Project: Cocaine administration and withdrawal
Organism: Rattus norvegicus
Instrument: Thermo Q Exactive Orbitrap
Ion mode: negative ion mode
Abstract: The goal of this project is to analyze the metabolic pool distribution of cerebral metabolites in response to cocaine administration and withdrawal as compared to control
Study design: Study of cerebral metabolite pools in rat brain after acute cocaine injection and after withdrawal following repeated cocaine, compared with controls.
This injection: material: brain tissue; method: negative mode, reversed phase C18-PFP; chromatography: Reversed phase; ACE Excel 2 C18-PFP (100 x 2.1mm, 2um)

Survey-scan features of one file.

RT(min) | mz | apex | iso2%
2.25 | 122.1 | 1.1e4 | -
2.25 | 525.2 | 7.5e3 | -
2.25 | 460.2 | 6.0e3 | -
2.25 | 716.9 | 5.6e3 | -
2.25 | 367.1 | 1.8e4 | -
2.25 | 608.0 | 1.7e4 | 14
2.25 | 550.3 | 1.1e4 | -
2.25 | 607.3 | 9.3e3 | -
2.25 | 930.8 | 8.6e3 | -
2.25 | 727.5 | 6.9e3 | -
2.26 | 455.2 | 1.4e4 | -
2.26 | 271.1 | 1.0e4 | -
2.26 | 521.2 | 8.3e3 | -
2.27 | 282.2 | 2.4e4 | -
2.27 | 471.1 | 7.5e3 | -
2.27 | 285.1 | 7.1e3 | -
2.28 | 784.3 | 2.3e4 | 16
2.28 | 900.1 | 8.1e3 | -
2.28 | 952.3 | 6.0e3 | -
2.28 | 600.2 | 5.9e3 | -
2.28 | 423.2 | 3.6e4 | 20
2.28 | 516.2 | 2.0e4 | -
2.28 | 354.1 | 1.9e4 | -
2.28 | 450.2 | 1.7e4 | -
2.28 | 411.2 | 1.0e4 | -
2.28 | 332.2 | 7.9e3 | -
2.28 | 278.0 | 7.1e3 | -
2.28 | 548.5 | 5.8e3 | -
2.29 | 397.3 | 2.8e4 | 19
2.29 | 384.3 | 1.5e4 | -
2.29 | 413.3 | 1.2e4 | -
2.29 | 192.1 | 8.5e3 | -
2.29 | 188.1 | 8.4e3 | -
2.29 | 396.2 | 8.2e3 | -
2.29 | 165.0 | 7.2e3 | -
2.29 | 553.1 | 6.1e3 | -
2.29 | 958.4 | 5.7e3 | -
2.30 | 493.2 | 6.9e3 | -
2.30 | 538.3 | 6.1e3 | -
2.31 | 831.1 | 1.6e4 | -
